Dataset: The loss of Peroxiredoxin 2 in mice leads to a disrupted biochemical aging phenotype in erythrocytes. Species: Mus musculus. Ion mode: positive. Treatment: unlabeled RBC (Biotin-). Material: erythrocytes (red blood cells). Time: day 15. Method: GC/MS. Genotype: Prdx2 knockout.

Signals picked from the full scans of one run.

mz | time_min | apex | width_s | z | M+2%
280.4 | 13.49 | 6.5e4 | 3 | - | -
282.9 | 13.49 | 6.6e4 | 2 | - | -
205.1 | 13.50 | 1.1e5 | 1 | - | -
146.2 | 13.50 | 6.3e4 | 2 | - | -
135.2 | 13.51 | 7.6e4 | 4 | - | -
355.2 | 13.51 | 6.8e4 | 4 | - | -
177.1 | 13.53 | 7.2e4 | 1 | - | -
103.3 | 13.53 | 6.4e4 | 1 | - | -
429.0 | 13.54 | 7.2e4 | 1 | - | -
96.1 | 13.56 | 1.0e5 | 4 | - | -
59.0 | 13.57 | 7.3e4 | 1 | - | -
249.1 | 13.57 | 6.3e4 | 2 | - | -
341.1 | 13.58 | 1.7e5 | 2 | - | -
206.2 | 13.58 | 1.5e5 | 3 | - | -
148.2 | 13.59 | 9.7e4 | 6 | - | -
283.1 | 13.59 | 8.9e4 | 1 | 1 | -
221.2 | 13.60 | 1.1e5 | 3 | - | -
429.1 | 13.60 | 7.3e4 | 4 | - | -
355.1 | 13.60 | 1.0e5 | 1 | - | -
220.6 | 13.60 | 7.7e4 | 2 | - | -
117.1 | 13.61 | 6.5e4 | 5 | - | -
72.2 | 13.61 | 9.3e4 | 4 | - | -
77.0 | 13.61 | 8.8e4 | 2 | - | -
55.1 | 13.62 | 1.2e5 | 2 | - | -
342.1 | 13.62 | 8.6e4 | 3 | - | -
203.3 | 13.62 | 1.9e5 | 1 | - | -
204.6 | 13.62 | 6.3e4 | 1 | - | -
325.1 | 13.63 | 6.7e4 | 3 | - | -
67.1 | 13.63 | 6.3e4 | 3 | - | -
267.1 | 13.63 | 7.6e4 | 4 | - | -
96.0 | 13.64 | 1.4e5 | 1 | - | -
341.0 | 13.65 | 1.8e5 | 3 | - | -
146.3 | 13.65 | 6.6e4 | 4 | - | -
327.5 | 13.66 | 7.7e4 | 2 | - | -
282.2 | 13.66 | 1.1e5 | 4 | - | -
280.5 | 13.67 | 1.0e5 | 2 | - | -
149.1 | 13.67 | 6.4e4 | 1 | - | -
265.1 | 13.68 | 7.1e4 | 4 | - | -
148.3 | 13.68 | 6.6e4 | 4 | - | -
69.2 | 13.68 | 8.1e4 | 2 | - | -
72.5 | 13.69 | 1.8e5 | 3 | - | -
193.1 | 13.69 | 1.7e5 | 1 | - | -
97.0 | 13.69 | 6.6e4 | 2 | - | -
298.9 | 13.70 | 7.3e4 | 3 | - | -
315.4 | 13.70 | 6.4e4 | 2 | - | -
121.2 | 13.70 | 6.3e4 | 1 | - | -
190.8 | 13.71 | 1.1e5 | 2 | - | -
327.1 | 13.71 | 7.1e4 | 3 | - | -
355.2 | 13.71 | 7.4e4 | 1 | - | -
429.1 | 13.71 | 6.7e4 | 2 | - | -
132.6 | 13.73 | 7.8e4 | 2 | - | -
149.2 | 13.74 | 7.4e4 | 2 | - | -
72.1 | 13.75 | 9.5e4 | 2 | - | -
265.2 | 13.75 | 6.6e4 | 2 | - | -
283.2 | 13.76 | 1.1e5 | 5 | - | -
342.1 | 13.76 | 8.4e4 | 1 | - | -
177.0 | 13.76 | 7.4e4 | 2 | - | -
95.6 | 13.76 | 7.4e4 | 1 | - | -
72.3 | 13.78 | 8.5e4 | 1 | - | -
190.5 | 13.78 | 7.4e4 | 2 | - | -
93.0 | 13.78 | 6.5e4 | 4 | - | -
206.2 | 13.78 | 1.7e5 | 9 | - | -
282.8 | 13.78 | 6.5e4 | 2 | - | -
59.1 | 13.79 | 7.1e4 | 3 | - | -
133.1 | 13.79 | 1.2e5 | 5 | - | -
221.2 | 13.79 | 1.0e5 | 4 | - | -
354.8 | 13.79 | 7.8e4 | 3 | - | -
314.1 | 13.81 | 6.7e4 | 2 | - | -
146.5 | 13.81 | 1.1e5 | 1 | - | -
280.2 | 13.81 | 8.6e4 | 1 | - | -
205.3 | 13.82 | 9.6e4 | 8 | - | -
149.1 | 13.82 | 8.7e4 | 2 | - | -
311.3 | 13.83 | 7.5e4 | 2 | - | -
67.1 | 13.83 | 6.6e4 | 1 | - | -
249.1 | 13.83 | 6.4e4 | 1 | - | -
342.2 | 13.84 | 1.3e5 | 2 | - | -
221.4 | 13.84 | 8.1e4 | 2 | - | -
192.2 | 13.84 | 6.9e4 | 3 | - | -
197.3 | 13.84 | 6.4e4 | 3 | - | -
92.7 | 13.85 | 6.5e4 | 1 | - | -
131.0 | 13.85 | 1.3e5 | 1 | - | -
55.2 | 13.85 | 9.5e4 | 5 | - | -
266.4 | 13.85 | 6.3e4 | 2 | - | -
132.2 | 13.86 | 9.4e4 | 3 | - | -
57.1 | 13.86 | 7.5e4 | 2 | - | -
69.1 | 13.87 | 7.3e4 | 4 | - | -
415.2 | 13.87 | 6.8e4 | 1 | 1 | -
327.1 | 13.87 | 1.3e5 | 1 | - | -
169.1 | 13.87 | 8.9e4 | 2 | - | -
300.2 | 13.87 | 6.5e4 | 5 | - | -
119.2 | 13.88 | 6.7e4 | 3 | - | -
148.2 | 13.88 | 1.2e5 | 2 | - | -
299.1 | 13.88 | 1.8e5 | 6 | - | -
267.1 | 13.89 | 1.2e5 | 7 | - | -
132.6 | 13.89 | 7.4e4 | 4 | - | -
220.8 | 13.90 | 6.7e4 | 2 | - | -
197.2 | 13.90 | 6.4e4 | 2 | - | -
280.4 | 13.91 | 1.8e5 | 1 | - | -
221.1 | 13.91 | 1.7e5 | 2 | 1 | -
72.4 | 13.91 | 1.9e5 | 1 | - | -
355.1 | 13.91 | 1.5e5 | 2 | - | -
96.0 | 13.91 | 1.4e5 | 6 | - | -
429.1 | 13.91 | 9.7e4 | 4 | - | -
76.0 | 13.91 | 6.3e4 | 1 | - | -
133.1 | 13.92 | 1.2e5 | 4 | - | -
205.1 | 13.92 | 7.7e4 | 5 | - | -
253.0 | 13.92 | 7.0e4 | 2 | - | -
77.0 | 13.92 | 6.9e4 | 6 | - | -
194.2 | 13.93 | 6.9e4 | 2 | - | -
93.1 | 13.93 | 6.3e4 | 4 | - | -
135.1 | 13.93 | 6.7e4 | 5 | - | -
95.2 | 13.94 | 9.1e4 | 2 | - | -
340.5 | 13.94 | 6.5e4 | 3 | - | -
265.2 | 13.95 | 7.5e4 | 3 | - | -
119.1 | 13.95 | 7.2e4 | 2 | - | -
205.7 | 13.96 | 9.0e4 | 4 | - | -
135.8 | 13.96 | 7.1e4 | 3 | - | -
117.1 | 13.96 | 1.0e5 | 2 | - | -
69.1 | 13.97 | 6.6e4 | 5 | - | -
326.0 | 13.98 | 6.5e4 | 1 | - | -
204.7 | 13.98 | 6.3e4 | 3 | - | -
265.1 | 13.99 | 7.1e4 | 6 | - | -
97.0 | 13.99 | 6.6e4 | 3 | - | -
327.1 | 14.01 | 1.2e5 | 2 | - | -
355.0 | 14.02 | 1.5e5 | 3 | - | -
340.3 | 14.02 | 1.0e5 | 1 | - | -
192.1 | 14.02 | 8.1e4 | 2 | - | -
129.1 | 14.02 | 6.9e4 | 6 | - | -
102.9 | 14.02 | 6.6e4 | 4 | - | -
280.4 | 14.02 | 8.7e4 | 2 | - | -
325.1 | 14.04 | 9.0e4 | 2 | - | -
251.1 | 14.04 | 7.3e4 | 2 | - | -
356.2 | 14.05 | 6.8e4 | 1 | - | -
129.1 | 14.06 | 1.1e5 | 4 | - | -
67.2 | 14.06 | 7.6e4 | 1 | - | -
72.4 | 14.06 | 2.0e5 | 2 | - | -
251.1 | 14.06 | 6.4e4 | 2 | - | -
206.0 | 14.07 | 1.2e5 | 2 | - | -
280.3 | 14.07 | 6.7e4 | 2 | - | -
300.2 | 14.07 | 6.4e4 | 1 | - | -
133.1 | 14.07 | 2.1e5 | 3 | - | -
299.1 | 14.08 | 1.6e5 | 8 | - | -
117.0 | 14.08 | 6.8e4 | 2 | - | -
190.5 | 14.08 | 6.8e4 | 7 | - | -
221.2 | 14.08 | 1.1e5 | 5 | - | -
69.1 | 14.08 | 6.9e4 | 3 | - | -
205.1 | 14.09 | 1.1e5 | 6 | - | -
205.2 | 14.10 | 1.0e5 | 9 | - | -
95.2 | 14.10 | 6.8e4 | 3 | - | -
300.2 | 14.10 | 6.3e4 | 3 | - | -
72.1 | 14.11 | 1.2e5 | 1 | - | -
77.4 | 14.12 | 7.9e4 | 2 | - | -
96.0 | 14.12 | 1.3e5 | 5 | - | -
279.5 | 14.12 | 7.3e4 | 2 | - | -
72.3 | 14.13 | 1.8e5 | 2 | - | -
343.0 | 14.13 | 7.6e4 | 4 | - | -
194.2 | 14.14 | 6.6e4 | 6 | - | -
132.3 | 14.14 | 8.9e4 | 1 | - | -
267.1 | 14.15 | 1.3e5 | 8 | - | -
192.1 | 14.15 | 1.3e5 | 2 | - | -
415.2 | 14.15 | 8.6e4 | 3 | - | -
163.1 | 14.15 | 7.7e4 | 2 | - | -
326.4 | 14.15 | 6.7e4 | 2 | - | -
146.3 | 14.16 | 1.2e5 | 2 | - | -
269.1 | 14.16 | 6.4e4 | 1 | - | -
429.4 | 14.16 | 9.7e4 | 2 | - | -
96.9 | 14.18 | 7.9e4 | 2 | - | -
298.8 | 14.18 | 8.3e4 | 4 | - | -
130.8 | 14.18 | 7.2e4 | 2 | - | -
117.1 | 14.18 | 6.8e4 | 3 | - | -
252.8 | 14.18 | 7.7e4 | 1 | - | -
342.7 | 14.18 | 6.6e4 | 2 | - | -
325.1 | 14.19 | 1.1e5 | 4 | - | -
197.2 | 14.19 | 8.2e4 | 1 | - | -
268.1 | 14.19 | 6.5e4 | 2 | - | -
264.8 | 14.20 | 8.3e4 | 1 | - | -
267.1 | 14.20 | 1.3e5 | 3 | - | -
145.1 | 14.20 | 8.9e4 | 3 | - | -
103.0 | 14.20 | 6.6e4 | 3 | - | -
340.8 | 14.21 | 2.0e5 | 1 | - | -
96.4 | 14.21 | 8.3e4 | 3 | - | -
204.5 | 14.21 | 6.5e4 | 2 | - | -
279.4 | 14.22 | 8.1e4 | 1 | - | -
313.3 | 14.22 | 6.4e4 | 2 | - | -
264.9 | 14.22 | 8.6e4 | 1 | - | -
135.2 | 14.23 | 9.2e4 | 10 | - | -
132.8 | 14.23 | 1.7e5 | 1 | - | -
340.2 | 14.23 | 7.6e4 | 2 | - | -
69.1 | 14.23 | 7.6e4 | 6 | - | -
299.2 | 14.24 | 2.3e5 | 6 | - | -
190.3 | 14.24 | 7.4e4 | 3 | - | -
206.0 | 14.24 | 1.8e5 | 4 | - | -
197.3 | 14.24 | 8.7e4 | 1 | - | -
204.3 | 14.24 | 7.9e4 | 1 | - | -
251.1 | 14.24 | 7.0e4 | 3 | - | -
429.2 | 14.25 | 1.5e5 | 1 | 1 | -
313.0 | 14.25 | 9.3e4 | 2 | - | -
239.1 | 14.25 | 6.8e4 | 1 | - | -
55.1 | 14.25 | 1.2e5 | 1 | - | -
59.1 | 14.25 | 1.1e5 | 1 | - | -
77.1 | 14.25 | 7.8e4 | 2 | - | -
340.6 | 14.26 | 1.3e5 | 2 | - | -
280.1 | 14.26 | 1.1e5 | 1 | - | -
134.3 | 14.26 | 6.8e4 | 1 | - | -
204.6 | 14.26 | 7.7e4 | 2 | - | -
327.6 | 14.26 | 7.6e4 | 2 | - | -
191.0 | 14.27 | 2.6e5 | 11 | - | -
72.1 | 14.27 | 1.2e5 | 1 | - | -
300.2 | 14.28 | 9.4e4 | 1 | - | -
430.2 | 14.28 | 8.0e4 | 1 | - | -
249.0 | 14.29 | 8.1e4 | 4 | - | -
205.4 | 14.29 | 1.3e5 | 4 | - | -
145.3 | 14.29 | 8.2e4 | 4 | - | -
189.3 | 14.30 | 6.4e4 | 2 | - | -
96.1 | 14.30 | 1.8e5 | 2 | - | -
119.0 | 14.30 | 9.3e4 | 6 | - | -
326.0 | 14.30 | 8.2e4 | 6 | - | -
179.1 | 14.30 | 7.7e4 | 2 | - | -
93.0 | 14.30 | 7.5e4 | 5 | - | -
206.0 | 14.31 | 1.8e5 | 7 | - | -
431.3 | 14.32 | 6.3e4 | 3 | 1 | -
146.2 | 14.32 | 1.1e5 | 5 | - | -
195.0 | 14.32 | 6.4e4 | 1 | - | -
132.2 | 14.33 | 7.9e4 | 2 | - | -
219.1 | 14.33 | 7.3e4 | 2 | - | -
194.2 | 14.33 | 8.6e4 | 3 | - | -
357.3 | 14.33 | 7.7e4 | 2 | - | -
135.2 | 14.33 | 1.4e5 | 1 | - | -
129.1 | 14.33 | 1.2e5 | 4 | 1 | -
193.6 | 14.33 | 8.3e4 | 2 | - | -
343.1 | 14.34 | 1.1e5 | 3 | - | -
265.3 | 14.34 | 9.2e4 | 2 | - | -
177.0 | 14.34 | 8.7e4 | 3 | - | -
190.2 | 14.34 | 7.3e4 | 3 | - | -
315.2 | 14.34 | 6.5e4 | 2 | - | -
340.3 | 14.35 | 1.1e5 | 1 | - | -
329.1 | 14.35 | 7.1e4 | 2 | - | -
429.4 | 14.36 | 9.6e4 | 3 | - | -
220.8 | 14.37 | 7.3e4 | 3 | - | -
279.4 | 14.37 | 6.9e4 | 4 | - | -
204.4 | 14.37 | 9.6e4 | 2 | - | -
67.1 | 14.37 | 7.5e4 | 1 | - | -
428.9 | 14.38 | 1.2e5 | 3 | - | -
131.0 | 14.38 | 1.0e5 | 2 | - | -
147.9 | 14.38 | 1.0e5 | 2 | - | -
356.1 | 14.38 | 7.2e4 | 1 | - | -
162.9 | 14.38 | 6.4e4 | 3 | - | -
295.1 | 14.38 | 6.3e4 | 3 | - | -
253.1 | 14.39 | 9.1e4 | 3 | - | -
299.1 | 14.40 | 1.8e5 | 2 | 1 | -
339.4 | 14.40 | 9.1e4 | 1 | - | -
223.0 | 14.40 | 8.0e4 | 1 | - | -
177.2 | 14.40 | 7.8e4 | 4 | - | -
314.1 | 14.40 | 6.8e4 | 3 | - | -
169.2 | 14.40 | 2.4e5 | 1 | 1 | -
315.2 | 14.40 | 2.3e5 | 1 | 1 | 25
280.3 | 14.40 | 2.0e5 | 2 | - | -
205.1 | 14.40 | 1.6e5 | 7 | - | -
343.1 | 14.40 | 1.4e5 | 4 | 1 | -
230.4 | 14.40 | 1.2e5 | 1 | 1 | -
210.1 | 14.40 | 8.4e4 | 4 | - | -
59.1 | 14.40 | 8.2e4 | 9 | - | -
78.1 | 14.40 | 8.0e4 | 1 | - | -
95.0 | 14.40 | 7.8e4 | 4 | - | -
258.3 | 14.40 | 7.7e4 | 1 | - | -
325.0 | 14.41 | 1.8e5 | 3 | - | -
340.2 | 14.41 | 8.2e4 | 1 | - | -
134.9 | 14.41 | 7.8e4 | 3 | - | -
149.3 | 14.41 | 6.4e4 | 3 | - | -
489.4 | 14.41 | 8.7e4 | 2 | - | -
129.3 | 14.41 | 8.2e4 | 3 | - | -
162.9 | 14.41 | 6.9e4 | 2 | - | -
195.1 | 14.41 | 6.6e4 | 3 | - | -
279.4 | 14.41 | 6.3e4 | 2 | - | -
354.9 | 14.42 | 1.1e5 | 2 | - | -
146.2 | 14.42 | 1.0e5 | 2 | - | -
148.2 | 14.42 | 1.0e5 | 4 | - | -
116.7 | 14.42 | 6.7e4 | 3 | - | -
165.0 | 14.42 | 6.4e4 | 2 | - | -
324.6 | 14.43 | 8.2e4 | 1 | - | -
266.2 | 14.43 | 7.7e4 | 3 | - | -
205.7 | 14.43 | 1.5e5 | 2 | - | -
176.8 | 14.43 | 1.5e5 | 3 | - | -
328.1 | 14.43 | 7.5e4 | 3 | - | -
387.3 | 14.44 | 6.4e4 | 1 | - | -
97.3 | 14.44 | 7.2e4 | 2 | - | -
414.8 | 14.45 | 7.5e4 | 2 | - | -
280.0 | 14.45 | 8.9e4 | 2 | - | -
93.0 | 14.45 | 8.5e4 | 6 | - | -
264.6 | 14.46 | 8.7e4 | 2 | - | -
428.9 | 14.46 | 1.5e5 | 5 | - | -
197.1 | 14.46 | 8.6e4 | 3 | - | -
431.3 | 14.47 | 7.5e4 | 1 | - | -
269.1 | 14.47 | 6.8e4 | 2 | - | -
279.4 | 14.47 | 7.0e4 | 1 | - | -
357.2 | 14.47 | 6.7e4 | 2 | - | -
146.6 | 14.48 | 2.2e5 | 2 | - | -
267.1 | 14.48 | 1.9e5 | 3 | - | -
326.6 | 14.48 | 1.0e5 | 4 | - | -
117.1 | 14.48 | 9.3e4 | 4 | - | -
102.6 | 14.48 | 7.9e4 | 2 | - | -
342.1 | 14.48 | 2.1e5 | 7 | - | -
220.9 | 14.48 | 1.1e5 | 1 | - | -
415.0 | 14.48 | 9.5e4 | 4 | - | -
211.1 | 14.49 | 9.1e4 | 1 | - | -
72.1 | 14.49 | 1.6e5 | 4 | - | -
71.2 | 14.49 | 1.0e5 | 4 | - | -
146.0 | 14.49 | 1.0e5 | 3 | - | -
95.1 | 14.49 | 7.7e4 | 2 | - | -
293.1 | 14.49 | 6.4e4 | 2 | - | -
299.2 | 14.50 | 1.3e5 | 5 | - | -
265.9 | 14.50 | 1.0e5 | 3 | - | -
57.1 | 14.50 | 9.6e4 | 1 | - | -
253.1 | 14.50 | 7.6e4 | 2 | - | -
129.3 | 14.50 | 7.0e4 | 2 | - | -
315.2 | 14.50 | 6.5e4 | 5 | - | -
356.1 | 14.50 | 1.1e5 | 1 | - | -
190.3 | 14.50 | 7.0e4 | 4 | - | -
340.1 | 14.50 | 8.0e4 | 5 | - | -
279.2 | 14.50 | 6.8e4 | 3 | - | -
69.1 | 14.51 | 7.4e4 | 6 | - | -
76.9 | 14.51 | 8.2e4 | 2 | - | -
131.1 | 14.51 | 7.2e4 | 5 | - | -
114.9 | 14.52 | 9.6e4 | 3 | - | -
145.2 | 14.53 | 6.8e4 | 4 | - | -
72.0 | 14.53 | 1.3e5 | 3 | - | -
430.2 | 14.53 | 1.1e5 | 1 | - | -
204.4 | 14.53 | 9.9e4 | 1 | - | -
103.0 | 14.53 | 7.4e4 | 2 | - | -
192.3 | 14.54 | 1.6e5 | 4 | - | -
163.0 | 14.54 | 7.2e4 | 8 | - | -
344.1 | 14.54 | 7.5e4 | 1 | - | -
204.9 | 14.55 | 1.6e5 | 2 | - | -
55.1 | 14.55 | 9.4e4 | 2 | - | -
300.2 | 14.55 | 6.6e4 | 1 | - | -
205.7 | 14.55 | 1.6e5 | 3 | - | -
165.1 | 14.55 | 7.5e4 | 1 | - | -
132.3 | 14.55 | 1.1e5 | 3 | - | -
251.1 | 14.55 | 7.7e4 | 6 | - | -
328.0 | 14.56 | 8.4e4 | 2 | - | -
324.4 | 14.56 | 7.8e4 | 4 | - | -
255.1 | 14.56 | 6.8e4 | 2 | - | -
121.0 | 14.56 | 8.3e4 | 1 | - | -
220.6 | 14.57 | 1.0e5 | 2 | - | -
326.3 | 14.57 | 1.0e5 | 2 | - | -
129.2 | 14.57 | 7.7e4 | 1 | - | -
340.1 | 14.58 | 8.8e4 | 3 | - | -
204.0 | 14.58 | 7.2e4 | 6 | - | -
313.9 | 14.58 | 7.0e4 | 3 | - | -
279.8 | 14.58 | 1.1e5 | 2 | - | -
160.9 | 14.58 | 8.1e4 | 1 | - | -
134.8 | 14.58 | 8.1e4 | 1 | - | -
194.1 | 14.58 | 8.1e4 | 1 | - | -
503.2 | 14.58 | 6.4e4 | 1 | - | -
210.2 | 14.59 | 8.8e4 | 3 | - | -
401.2 | 14.59 | 8.5e4 | 2 | - | -
71.1 | 14.59 | 6.8e4 | 2 | - | -
179.2 | 14.59 | 6.6e4 | 1 | - | -
340.4 | 14.60 | 1.7e5 | 1 | - | -
96.5 | 14.60 | 1.4e5 | 2 | - | -
146.0 | 14.60 | 6.5e4 | 2 | - | -
416.2 | 14.60 | 6.3e4 | 2 | - | -
222.2 | 14.60 | 6.4e4 | 2 | - | -
415.1 | 14.60 | 1.1e5 | 4 | - | -
67.1 | 14.60 | 8.0e4 | 1 | - | -
313.1 | 14.60 | 7.4e4 | 2 | - | -
268.1 | 14.61 | 6.6e4 | 4 | - | -
221.2 | 14.61 | 1.9e5 | 8 | - | -
119.3 | 14.61 | 6.9e4 | 1 | - | -
211.1 | 14.61 | 6.3e4 | 1 | - | -
104.0 | 14.62 | 6.6e4 | 1 | - | -
205.3 | 14.62 | 1.7e5 | 8 | - | -
179.2 | 14.62 | 8.0e4 | 2 | - | -
250.9 | 14.62 | 7.9e4 | 2 | - | -
218.8 | 14.63 | 6.7e4 | 2 | - | -
132.5 | 14.63 | 6.6e4 | 2 | - | -
162.7 | 14.63 | 9.6e4 | 2 | - | -
299.4 | 14.63 | 7.3e4 | 3 | - | -
340.2 | 14.64 | 1.1e5 | 2 | - | -
279.8 | 14.64 | 8.1e4 | 4 | - | -
119.1 | 14.65 | 1.5e5 | 4 | - | -
134.0 | 14.65 | 1.3e5 | 2 | - | -
295.1 | 14.65 | 8.3e4 | 2 | - | -
204.9 | 14.66 | 1.7e5 | 2 | - | -
118.6 | 14.66 | 1.3e5 | 1 | - | -
401.1 | 14.66 | 7.4e4 | 3 | - | -
132.1 | 14.66 | 7.1e4 | 2 | - | -
223.1 | 14.67 | 1.2e5 | 1 | - | -
76.8 | 14.67 | 7.1e4 | 3 | - | -
146.5 | 14.67 | 2.0e5 | 2 | - | -
249.0 | 14.68 | 9.5e4 | 3 | - | -
325.1 | 14.69 | 1.8e5 | 6 | - | -
283.6 | 14.69 | 1.0e5 | 2 | - | -
489.2 | 14.70 | 6.3e4 | 2 | - | -
279.1 | 14.70 | 8.5e4 | 2 | - | -
430.2 | 14.70 | 7.6e4 | 2 | - | -
266.2 | 14.70 | 6.7e4 | 6 | - | -
265.1 | 14.71 | 1.6e5 | 7 | - | -
268.9 | 14.71 | 7.3e4 | 4 | - | -
237.1 | 14.71 | 9.1e4 | 3 | - | -
